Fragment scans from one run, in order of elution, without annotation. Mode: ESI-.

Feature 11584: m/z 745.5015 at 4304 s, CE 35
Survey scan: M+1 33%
727.695 -> 0.023
727.044 -> 0.087
713.528 -> 0.054
701.207 -> 0.085
699.437 -> 0.181
681.087 -> 0.137
660.963 -> 0.014
613.472 -> 0.038
586.862 -> 0.021
550.195 -> 0.018
517.424 -> 0.024
507.473 -> 0.139
489.466 -> 0.101
483.380 -> 0.064
465.341 -> 0.152
415.364 -> 0.198
279.272 -> 1.000
255.251 -> 0.912

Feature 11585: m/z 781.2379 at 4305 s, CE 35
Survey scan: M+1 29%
763.789 -> 1.000
762.729 -> 0.108
758.514 -> 0.362
749.345 -> 0.338
748.649 -> 0.292
745.473 -> 0.149
739.372 -> 0.163
737.528 -> 0.861
719.189 -> 0.345
703.392 -> 0.474
701.084 -> 0.156
678.760 -> 0.172
663.576 -> 0.233
647.388 -> 0.155
597.734 -> 0.233
594.534 -> 0.123
512.773 -> 0.633
487.413 -> 0.163
451.334 -> 0.260
447.312 -> 0.151
429.351 -> 0.108
413.192 -> 0.312
331.190 -> 0.140
313.146 -> 0.214
309.764 -> 0.109
307.232 -> 0.164

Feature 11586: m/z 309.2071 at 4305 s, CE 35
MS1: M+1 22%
291.253 -> 1.000
273.266 -> 0.059
265.291 -> 0.018
251.257 -> 0.144
249.134 -> 0.012
239.256 -> 0.016
233.223 -> 0.019
223.257 -> 0.021
221.144 -> 0.025
211.271 -> 0.020
209.154 -> 0.024
207.221 -> 0.013
183.032 -> 0.020
171.074 -> 0.131

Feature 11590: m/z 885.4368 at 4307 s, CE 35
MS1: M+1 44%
867.326 -> 0.939
865.837 -> 0.210
849.544 -> 0.283
847.135 -> 0.652
841.236 -> 0.519
839.507 -> 1.000
838.523 -> 0.155
817.811 -> 0.324
813.003 -> 0.691
804.114 -> 0.785
739.267 -> 0.482
711.315 -> 0.306
702.667 -> 0.194
658.966 -> 0.770
609.831 -> 0.158
573.079 -> 0.261
567.175 -> 0.127
527.287 -> 0.136
304.883 -> 0.901
269.251 -> 0.331

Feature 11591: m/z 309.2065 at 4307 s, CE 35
291.268 -> 1.000
273.297 -> 0.031
265.233 -> 0.035
251.278 -> 0.187
239.294 -> 0.016
237.250 -> 0.027
235.203 -> 0.018
233.257 -> 0.027
221.196 -> 0.029
219.176 -> 0.012
211.108 -> 0.019
209.254 -> 0.024
185.180 -> 0.017
171.036 -> 0.172
136.984 -> 0.015

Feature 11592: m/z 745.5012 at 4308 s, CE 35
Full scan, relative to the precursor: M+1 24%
727.345 -> 0.221
710.510 -> 0.035
700.105 -> 0.034
699.404 -> 0.662
688.994 -> 0.135
680.976 -> 0.676
677.312 -> 0.130
673.700 -> 0.167
659.153 -> 0.062
649.132 -> 0.067
647.597 -> 0.121
630.205 -> 0.037
613.197 -> 0.162
611.750 -> 0.118
599.272 -> 0.201
589.212 -> 0.208
520.671 -> 0.037
507.231 -> 0.562
489.359 -> 0.875
465.326 -> 0.497
415.336 -> 1.000
397.213 -> 0.032
351.388 -> 0.040
245.136 -> 0.027

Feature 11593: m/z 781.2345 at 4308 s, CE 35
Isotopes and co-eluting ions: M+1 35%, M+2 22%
763.654 -> 0.479
762.852 -> 1.000
754.070 -> 0.204
753.235 -> 0.238
749.343 -> 0.239
740.073 -> 0.156
736.460 -> 0.085
734.132 -> 0.153
733.277 -> 0.246
720.605 -> 0.092
717.330 -> 0.074
701.210 -> 0.432
696.870 -> 0.327
662.964 -> 0.327
635.372 -> 0.172
605.173 -> 0.241
603.209 -> 0.463
591.668 -> 0.163
545.478 -> 0.079
541.746 -> 0.203
537.394 -> 0.188
519.632 -> 0.234
449.910 -> 0.135
449.216 -> 0.054
446.300 -> 0.277
422.478 -> 0.370
307.927 -> 0.117

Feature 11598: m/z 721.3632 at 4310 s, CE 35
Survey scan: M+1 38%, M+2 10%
676.030 -> 0.012
675.151 -> 1.000
551.189 -> 0.012
415.241 -> 0.047
397.199 -> 0.127

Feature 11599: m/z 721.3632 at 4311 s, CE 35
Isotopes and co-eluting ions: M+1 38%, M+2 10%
704.306 -> 0.033
703.544 -> 0.036
694.107 -> 0.011
678.748 -> 0.022
677.988 -> 0.025
676.295 -> 0.848
675.242 -> 1.000
663.882 -> 0.013
633.979 -> 0.016
615.708 -> 0.027
439.069 -> 0.012
415.417 -> 0.033
398.199 -> 0.061
397.259 -> 0.120
391.058 -> 0.043
301.207 -> 0.017

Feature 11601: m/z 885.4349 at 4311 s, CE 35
866.081 -> 0.120
849.596 -> 0.406
841.808 -> 0.601
839.295 -> 1.000
837.273 -> 0.287
836.398 -> 0.139
826.128 -> 0.974
824.200 -> 0.111
823.143 -> 0.287
809.326 -> 0.169
801.073 -> 0.355
798.798 -> 0.175
789.678 -> 0.185
788.899 -> 0.657
783.463 -> 0.244
770.314 -> 0.301
769.590 -> 0.083
729.907 -> 0.350
703.247 -> 0.258
683.628 -> 0.364
648.289 -> 0.449
646.625 -> 0.464
595.389 -> 0.433
461.063 -> 0.276
393.209 -> 0.125
339.125 -> 0.132
272.230 -> 0.428

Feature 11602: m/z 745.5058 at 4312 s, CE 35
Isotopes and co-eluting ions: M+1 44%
729.914 -> 0.017
727.560 -> 0.127
717.027 -> 0.066
701.070 -> 0.067
699.110 -> 0.016
687.012 -> 0.011
681.081 -> 0.218
622.402 -> 0.012
602.913 -> 0.021
600.332 -> 0.015
551.195 -> 0.013
521.195 -> 0.019
507.518 -> 0.185
489.399 -> 0.079
483.319 -> 0.052
464.130 -> 0.022
446.956 -> 0.021
432.967 -> 0.010
415.274 -> 0.158
391.345 -> 0.015
294.341 -> 0.020
279.282 -> 1.000
255.296 -> 0.813

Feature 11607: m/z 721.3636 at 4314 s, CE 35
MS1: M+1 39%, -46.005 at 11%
703.583 -> 0.014
677.589 -> 0.025
675.333 -> 1.000
660.473 -> 0.013
631.184 -> 0.012
537.593 -> 0.016
427.385 -> 0.011
397.180 -> 0.122
346.164 -> 0.011

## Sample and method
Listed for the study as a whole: Petroselinum crispum, blank sample
Instrument: LTQ-FT (Thermo Fisher Scientific)
Run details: treatment: cultivation shelf grown; tissue: shoot; cultivar: Paramount
Project: LC-MS analysis of parsley
